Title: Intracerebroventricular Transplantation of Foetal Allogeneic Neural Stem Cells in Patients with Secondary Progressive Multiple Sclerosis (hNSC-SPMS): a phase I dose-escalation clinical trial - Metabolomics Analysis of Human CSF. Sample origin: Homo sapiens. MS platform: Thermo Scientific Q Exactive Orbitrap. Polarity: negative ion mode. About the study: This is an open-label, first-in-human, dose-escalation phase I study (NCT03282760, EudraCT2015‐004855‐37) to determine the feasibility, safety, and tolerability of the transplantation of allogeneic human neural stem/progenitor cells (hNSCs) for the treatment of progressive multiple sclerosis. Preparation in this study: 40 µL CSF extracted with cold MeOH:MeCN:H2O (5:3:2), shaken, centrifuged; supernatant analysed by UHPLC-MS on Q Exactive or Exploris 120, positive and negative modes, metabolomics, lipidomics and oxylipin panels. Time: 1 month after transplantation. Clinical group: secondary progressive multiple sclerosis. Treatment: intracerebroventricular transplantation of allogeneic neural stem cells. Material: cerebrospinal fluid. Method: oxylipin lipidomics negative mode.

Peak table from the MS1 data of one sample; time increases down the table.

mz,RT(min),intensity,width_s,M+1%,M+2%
168.8313,0.80,1.1e5,6,-,-
386.8776,0.80,9.5e4,4,-,-
337.8668,0.80,9.1e4,5,-,-
397.8222,0.80,8.4e4,5,-,-
524.7766,0.80,7.4e4,4,-,-
223.9174,0.80,6.5e4,3,-,-
292.8274,0.80,6.3e4,5,-,-
373.8175,0.80,5.6e4,5,-,-
582.7356,0.80,5.2e4,2,-,-
161.0536,0.80,3.9e4,3,-,-
186.9773,0.80,3.9e4,2,-,-
148.8903,0.80,3.3e4,2,-,-
196.0958,0.80,2.8e5,4,-,-
351.8613,0.80,2.2e5,5,-,-
200.0984,0.80,1.7e5,3,-,-
468.8150,0.80,1.5e5,4,-,-
147.9372,0.80,1.4e5,5,-,-
410.8564,0.80,1.2e5,4,-,-
154.9177,0.80,1.1e5,6,-,-
395.8251,0.80,1.1e5,5,-,-
466.8179,0.80,1.0e5,4,-,-
169.8333,0.80,5.3e4,4,-,-
313.8892,0.80,5.2e4,4,-,-
149.9343,0.80,5.1e4,4,-,-
417.8072,0.80,4.5e4,4,-,-
295.8735,0.80,4.4e4,3,-,-
412.8535,0.80,4.3e4,3,-,-
228.8131,0.80,4.2e4,3,-,-
339.7131,0.80,3.8e4,4,-,-
236.8657,0.80,3.6e4,4,-,-
390.8720,0.80,3.5e4,2,-,-
330.8012,0.80,3.4e4,3,-,-
336.7180,0.80,3.2e4,3,-,-
353.8583,0.81,2.2e5,5,-,-
315.8587,0.81,1.3e5,6,-,-
350.9009,0.81,1.2e5,4,-,-
182.9064,0.81,1.0e5,6,-,-
339.8635,0.81,7.6e4,4,-,-
234.8688,0.81,6.5e4,4,-,-
297.9185,0.81,5.1e4,4,-,-
352.7829,0.81,5.1e4,4,-,-
156.9148,0.81,3.4e4,4,-,-
171.0056,0.82,1.4e5,6,-,-
277.9124,0.82,1.2e5,5,-,-
388.8744,0.82,8.8e4,4,-,-
140.0107,0.82,7.4e4,6,-,-
218.8524,0.82,6.0e4,1,-,-
259.8163,0.82,5.6e4,6,-,-
293.8768,0.82,5.0e4,5,-,-
212.8862,0.82,4.9e4,4,-,-
216.8552,0.82,4.3e4,2,-,-
328.8041,0.82,3.1e4,3,-,-
332.9131,0.82,2.9e4,2,-,-
251.8635,0.82,8.0e4,5,-,-
141.8670,0.82,7.2e4,5,-,-
411.8170,0.82,3.7e4,3,-,-
419.8043,0.82,3.3e4,3,-,-
219.8627,0.82,2.7e4,3,-,-
255.8576,0.82,2.6e4,3,-,-
233.9227,0.82,2.4e4,3,-,-
209.8334,0.83,1.4e5,4,-,-
317.8558,0.83,7.3e4,6,-,-
123.8767,0.83,6.1e4,8,-,-
373.8432,0.83,3.8e4,3,-,-
241.7932,0.83,3.5e4,4,-,-
214.8835,0.83,3.1e4,2,-,-
361.8458,0.83,3.1e4,5,-,-
281.9120,0.83,2.5e4,3,-,-
146.9295,0.83,2.4e4,3,-,-
435.0450,0.83,2.3e4,3,-,-
161.8489,0.83,1.7e5,4,-,-
163.8459,0.83,1.7e5,4,-,-
181.8382,0.83,1.1e5,5,-,-
275.9575,0.83,1.1e5,7,-,-
159.8777,0.83,1.0e5,4,-,-
161.8748,0.83,6.9e4,5,-,-
359.8487,0.83,5.6e4,5,-,-
294.8243,0.83,5.6e4,5,-,-
165.8429,0.83,5.1e4,3,-,-
143.8640,0.83,4.5e4,3,-,-
144.8718,0.83,2.8e4,2,-,-
162.0481,0.83,2.3e4,2,-,-
200.8859,0.83,2.0e4,2,-,-
158.8921,0.83,1.9e4,2,-,-
217.8654,0.84,5.9e4,4,-,-
276.8326,0.84,3.9e4,4,-,-
623.9553,0.84,3.8e4,2,-,-
218.8738,0.84,3.5e4,6,-,-
156.9244,0.84,3.4e4,13,-,-
621.9582,0.84,3.3e4,2,-,-
198.8888,0.84,3.2e4,2,-,-
288.8588,0.84,3.0e4,2,-,-
220.8709,0.84,2.9e4,2,-,-
136.9165,0.84,2.5e4,3,-,-
241.0630,0.84,2.4e4,3,-,-
695.9772,0.84,2.1e4,2,-,-
129.8661,0.85,1.0e5,6,-,-
159.8592,0.85,7.5e4,5,-,-
126.8798,0.85,6.2e4,3,-,-
187.8730,0.85,4.6e4,2,-,-
221.8341,0.85,4.4e4,3,-,-
128.8769,0.85,3.8e4,3,-,-
286.8616,0.85,3.7e4,2,-,-
585.9812,0.85,3.6e4,2,-,-
587.9786,0.85,3.5e4,2,-,-
296.8905,0.85,2.9e4,2,-,-
223.8312,0.85,2.5e4,2,-,-
189.8700,0.85,2.4e4,2,-,-
199.8730,0.85,4.1e4,2,-,-
170.8700,0.85,3.1e4,2,-,-
201.8700,0.85,2.9e4,2,-,-
241.0389,0.85,2.3e4,2,-,-
132.9663,0.86,8.5e4,6,-,-
217.9517,0.87,5.4e4,2,-,-
341.9294,0.87,4.4e4,5,-,-
333.9635,0.87,2.9e5,3,-,-
215.8863,0.87,2.8e5,4,-,-
375.0263,0.87,2.7e5,2,-,-
180.0661,0.87,2.4e5,2,-,-
151.0253,0.87,1.8e5,2,-,-
103.9190,0.87,1.7e5,38,-,-
240.0494,0.87,1.6e5,2,-,-
243.0624,0.87,1.5e5,2,-,-
187.0218,0.87,1.3e5,3,-,-
119.0338,0.87,1.2e5,8,-,-
285.0731,0.87,1.2e5,2,-,-
187.9773,0.87,1.1e5,2,-,-
279.0395,0.87,1.1e5,2,-,-
267.0739,0.87,1.0e5,2,-,-
133.0496,0.87,1.0e5,2,-,-
457.9409,0.87,9.5e4,3,-,-
160.0607,0.87,8.7e4,2,-,-
289.9737,0.87,8.0e4,2,-,-
232.9758,0.87,7.3e4,2,-,-
435.9587,0.87,6.1e4,4,-,-
134.0461,0.87,5.0e4,91,-,-
510.8521,0.87,4.9e4,11,-,-
405.0290,0.87,4.0e4,2,-,-
341.9084,0.87,3.7e4,42,-,-
199.9409,0.88,2.6e5,31,-,-
129.0183,0.88,2.5e5,3,-,-
178.9198,0.88,2.5e5,3,-,-
130.0863,0.88,2.3e5,2,-,-
173.0087,0.88,2.1e5,3,-,-
365.1358,0.88,2.1e5,2,-,-
409.0107,0.88,2.0e5,2,-,-
413.9040,0.88,1.9e5,3,-,-
132.8668,0.88,1.8e5,4,-,-
185.9935,0.88,1.7e5,2,-,-
276.0857,0.88,1.6e5,2,-,-
242.0672,0.88,1.5e5,2,-,-
130.0499,0.88,1.4e5,2,-,-
260.0779,0.88,1.4e5,2,-,-
261.0415,0.88,1.3e5,2,-,-
203.0139,0.88,1.3e5,2,-,-
123.9009,0.88,1.3e5,31,-,-
124.8900,0.88,1.3e5,11,-,-
134.8642,0.88,1.2e5,3,-,-
551.1486,0.88,1.2e5,2,42,-
245.9834,0.88,1.2e5,2,-,-
218.1034,0.88,1.2e5,2,-,-
139.0503,0.88,1.1e5,11,-,-
205.0350,0.88,1.0e5,2,-,-
202.0726,0.88,1.0e5,5,-,-
213.0015,0.88,9.8e4,8,-,-
292.9429,0.88,9.5e4,2,-,-
154.0613,0.88,9.3e4,18,-,-
208.9830,0.88,8.9e4,3,-,-
269.9423,0.88,8.7e4,2,-,-
466.9692,0.88,8.6e4,2,-,-
432.9849,0.88,8.5e4,2,-,-
303.0839,0.88,8.3e4,2,-,-
180.9168,0.88,8.3e4,3,-,-
325.0159,0.88,8.3e4,3,-,-
243.9682,0.88,8.3e4,2,-,-
335.9609,0.88,8.2e4,3,-,-
257.0762,0.88,8.2e4,2,-,-
282.0599,0.88,8.0e4,2,-,-
171.9461,0.88,8.0e4,3,-,-
258.9970,0.88,7.9e4,2,-,-
315.0965,0.88,7.8e4,2,-,-
113.0344,0.88,7.8e4,21,-,-
479.9227,0.88,7.5e4,3,-,-
252.9800,0.88,7.4e4,2,-,-
112.0392,0.88,7.3e4,95,-,-
316.9559,0.88,7.1e4,2,-,-
230.0129,0.88,7.0e4,2,-,-
271.9399,0.88,6.6e4,3,-,-
415.9008,0.88,6.2e4,3,-,-
155.0454,0.88,6.1e4,9,-,-
326.9842,0.88,6.1e4,2,-,-
471.8627,0.88,6.1e4,3,-,-
235.9736,0.88,6.0e4,2,-,-
169.0611,0.88,6.0e4,27,-,-
136.8622,0.88,6.0e4,3,-,-
187.9905,0.88,5.9e4,2,-,-
294.9399,0.88,5.8e4,2,-,-
104.9268,0.88,5.8e4,40,-,-
263.0091,0.88,5.8e4,2,-,-
325.0657,0.88,5.8e4,2,-,-
258.9585,0.88,5.7e4,2,-,-
144.0657,0.88,5.6e4,2,-,-
303.0338,0.88,5.4e4,2,-,-
440.0598,0.88,5.3e4,2,-,-
114.9351,0.88,5.0e4,4,-,-
311.9557,0.88,4.9e4,2,-,-
142.0500,0.88,4.9e4,28,-,-
257.9001,0.88,4.8e4,9,-,-
196.0614,0.88,4.7e4,2,-,-
261.0082,0.88,4.7e4,2,-,-
114.0185,0.88,4.6e4,20,-,-
155.9505,0.88,4.4e4,11,-,-
318.9530,0.88,4.4e4,2,-,-
347.9788,0.88,4.1e4,6,-,-
116.0342,0.88,4.1e4,5,-,-
167.0457,0.88,3.9e4,5,-,-
247.0440,0.88,3.8e4,3,-,-
260.9556,0.88,3.7e4,2,-,-
143.9506,0.88,3.5e4,16,-,-
269.0261,0.88,3.3e4,2,-,-
129.0295,0.88,3.2e4,7,-,-
153.0298,0.88,3.1e4,5,-,-
537.8818,0.88,3.0e4,3,-,-
160.9979,0.89,2.7e5,3,-,-
181.9181,0.89,1.6e5,4,-,-
222.0302,0.89,1.4e5,3,-,-
232.0591,0.89,1.3e5,3,-,-
162.9950,0.89,1.0e5,3,-,-
154.9274,0.89,9.5e4,14,-,-
217.8836,0.89,9.1e4,5,-,-
208.9532,0.89,8.4e4,9,-,-
253.8609,0.89,8.0e4,3,-,-
369.9609,0.89,8.0e4,3,-,-
271.0705,0.89,6.8e4,3,-,-
204.9412,0.89,6.7e4,3,-,-
198.9243,0.89,6.6e4,4,-,-
177.0221,0.89,6.2e4,3,-,-
188.0458,0.89,5.5e4,4,-,-
322.8563,0.89,5.4e4,2,-,-
227.9048,0.89,4.9e4,3,-,-
320.8593,0.89,4.4e4,2,-,-
192.9355,0.89,4.0e4,3,-,-
206.9385,0.89,3.7e4,2,-,-
182.0567,0.89,3.4e4,5,-,-
473.8596,0.89,3.3e4,2,-,-
231.0883,0.89,3.3e4,24,-,-
229.9018,0.89,3.2e4,2,-,-
307.9165,0.89,3.2e4,2,-,-
164.8387,0.89,1.7e5,4,-,-
171.0267,0.89,1.1e5,165,-,-
423.9329,0.89,6.0e4,9,-,-
183.9152,0.89,5.4e4,3,-,-
207.0885,0.89,4.4e4,29,-,-
217.0727,0.89,4.0e4,6,-,-
272.9295,0.89,3.8e4,3,-,-
282.9584,0.89,3.7e4,7,-,-
340.9167,0.89,3.4e4,2,-,-
163.0507,0.89,3.3e4,7,-,-
126.0186,0.89,2.8e4,3,-,-
229.0691,0.90,1.6e5,3,-,-
107.0239,0.90,1.3e5,20,-,-
140.0456,0.90,1.1e5,7,-,-
160.0509,0.90,1.1e5,7,-,-
166.0615,0.90,1.0e5,8,-,-
152.0457,0.90,9.9e4,7,-,-
227.0535,0.90,7.3e4,3,-,-
180.9203,0.90,7.0e4,5,-,-
123.0189,0.90,6.6e4,9,-,-
166.8349,0.90,6.5e4,5,-,-
193.0727,0.90,5.8e4,7,-,-
110.0235,0.90,5.0e4,20,-,-
192.9169,0.90,4.5e4,13,-,-
210.9503,0.90,3.6e4,9,-,-
332.8854,0.90,3.3e4,3,-,-
182.9162,0.90,3.2e4,3,-,-
137.0458,0.90,3.2e4,7,-,-
196.0724,0.90,3.0e4,6,-,-
574.1102,0.90,2.7e4,5,-,-
136.0506,0.90,2.7e5,9,-,-
175.0137,0.90,1.0e5,6,-,-
174.8865,0.90,6.2e4,9,-,-
151.0608,0.90,4.9e4,23,-,-
190.0618,0.90,4.6e4,7,-,-
120.8983,0.90,4.0e4,8,-,-
131.8753,0.90,3.5e4,10,-,-
129.8699,0.90,3.3e4,9,-,-
350.9457,0.90,2.8e4,4,-,-
144.9665,0.90,2.7e4,4,-,-
134.8937,0.91,1.5e5,8,-,-
245.9469,0.91,1.2e5,41,-,-
172.9981,0.91,8.7e4,3,-,-
174.0666,0.91,7.4e4,65,-,-
219.0885,0.91,4.5e4,21,-,-
172.0510,0.91,4.3e4,7,-,-
158.0353,0.91,4.2e4,7,-,-
177.0108,0.91,4.1e4,5,-,-
125.8914,0.91,4.1e4,14,-,-
292.9871,0.91,3.3e4,11,-,-
174.9952,0.91,3.1e4,2,-,-
124.8934,0.91,2.8e4,6,-,-
119.9459,0.91,2.6e4,3,-,-
162.0481,0.91,2.6e4,14,-,-
132.0556,0.92,2.1e5,66,-,-
187.0620,0.92,9.2e4,6,-,-
127.8725,0.92,6.1e4,10,-,-
130.8675,0.92,4.5e4,9,-,-
183.0269,0.92,3.9e4,3,-,-
120.0192,0.92,3.8e4,13,-,-
203.0568,0.92,3.5e4,4,-,-
163.0618,0.92,2.0e5,7,-,-
129.8782,0.92,5.6e4,10,-,-
195.1135,0.92,4.1e4,9,-,-
173.8684,0.92,3.7e4,9,-,-
184.0623,0.92,2.4e4,2,-,-
128.8803,0.92,2.2e4,3,-,-
134.0350,0.93,2.7e5,20,-,-
145.0513,0.93,1.6e5,7,-,-
133.0397,0.93,1.6e5,29,-,-
157.0512,0.93,1.2e5,11,-,-
110.0347,0.93,1.2e5,63,-,-
171.0669,0.93,1.1e5,23,-,-
189.0777,0.93,1.1e5,11,-,-
164.0459,0.93,1.1e5,7,-,-
119.0240,0.93,9.7e4,9,-,-
178.0616,0.93,8.6e4,7,-,-
108.0191,0.93,7.8e4,64,-,-
116.0243,0.93,7.2e4,24,-,-
201.0775,0.93,7.0e4,18,-,-
154.8977,0.93,5.3e4,10,-,-
183.8973,0.93,5.0e4,37,-,-
238.9318,0.93,4.9e4,12,-,-
214.0731,0.93,4.8e4,6,-,-
142.0401,0.93,4.7e4,8,-,-
156.0559,0.93,4.7e4,23,-,-
104.9526,0.93,4.6e4,13,-,-
306.9195,0.93,3.8e4,12,-,-
135.0190,0.93,3.6e4,6,-,-
199.0622,0.93,3.5e4,5,-,-
128.8770,0.93,3.4e4,12,-,-
162.0302,0.93,3.3e4,2,-,-
188.0571,0.93,3.3e4,5,-,-
213.0778,0.93,3.2e4,4,-,-
168.0406,0.93,3.1e4,4,-,-
204.0891,0.93,3.0e4,3,-,-
297.9185,0.93,2.5e4,3,-,-
175.8655,0.93,2.4e4,3,-,-
369.8779,0.93,2.3e4,4,-,-
122.0349,0.94,2.5e5,9,-,-
124.0505,0.94,2.0e5,67,-,-
125.0346,0.94,1.9e5,22,-,-
121.0396,0.94,1.7e5,65,-,-
121.0508,0.94,1.4e5,25,-,-
175.0619,0.94,1.3e5,7,-,-
131.0352,0.94,1.3e5,7,-,-
162.0665,0.94,1.3e5,65,-,-
137.0347,0.94,1.2e5,9,-,-
102.9555,0.94,1.2e5,17,-,-
107.0351,0.94,1.1e5,23,-,-
181.0502,0.94,1.1e5,4,-,-
133.0511,0.94,1.1e5,21,-,-
149.0460,0.94,9.4e4,7,-,-
111.0188,0.94,9.1e4,9,-,-
177.0775,0.94,8.8e4,28,-,-
135.0553,0.94,8.7e4,66,-,-
146.0351,0.94,8.6e4,7,-,-
150.0300,0.94,6.1e4,6,-,-
173.0460,0.94,6.0e4,7,-,-
205.0728,0.94,5.8e4,6,-,-
216.0889,0.94,5.7e4,6,-,-
186.0780,0.94,5.5e4,11,-,-
176.0460,0.94,4.8e4,6,-,-
149.0348,0.94,4.5e4,8,-,-
172.0622,0.94,4.3e4,11,-,-
228.0891,0.94,4.1e4,7,-,-
183.0670,0.94,2.9e4,5,-,-
167.0567,0.94,2.7e4,3,-,-
296.8906,0.94,2.4e4,2,-,-
208.0726,0.94,2.3e4,4,-,-
118.0399,0.94,1.1e5,27,-,-
207.8365,0.94,6.5e4,11,-,-
138.0299,0.94,5.6e4,7,-,-
191.0568,0.94,5.2e4,6,-,-
126.0298,0.94,5.0e4,19,-,-
287.9418,0.94,4.6e4,35,-,-
325.8879,0.94,4.2e4,12,-,-
142.0653,0.94,4.0e4,4,-,-
190.0730,0.94,3.9e4,8,-,-
198.0784,0.94,3.6e4,6,-,-
112.0504,0.94,3.5e4,64,-,-
661.9984,0.94,2.7e4,12,-,-
186.8651,0.94,2.6e4,13,-,-
177.0400,0.94,2.5e4,11,-,-
488.8700,0.94,2.4e4,6,-,-
195.0884,0.94,2.0e4,2,-,-
185.0426,0.95,6.9e4,6,-,-
128.8704,0.95,6.5e4,11,-,-
136.8936,0.95,6.5e4,13,-,-
204.0775,0.95,3.4e4,63,-,-
148.9488,0.95,2.9e4,15,-,-
383.9765,0.95,2.9e4,4,-,-
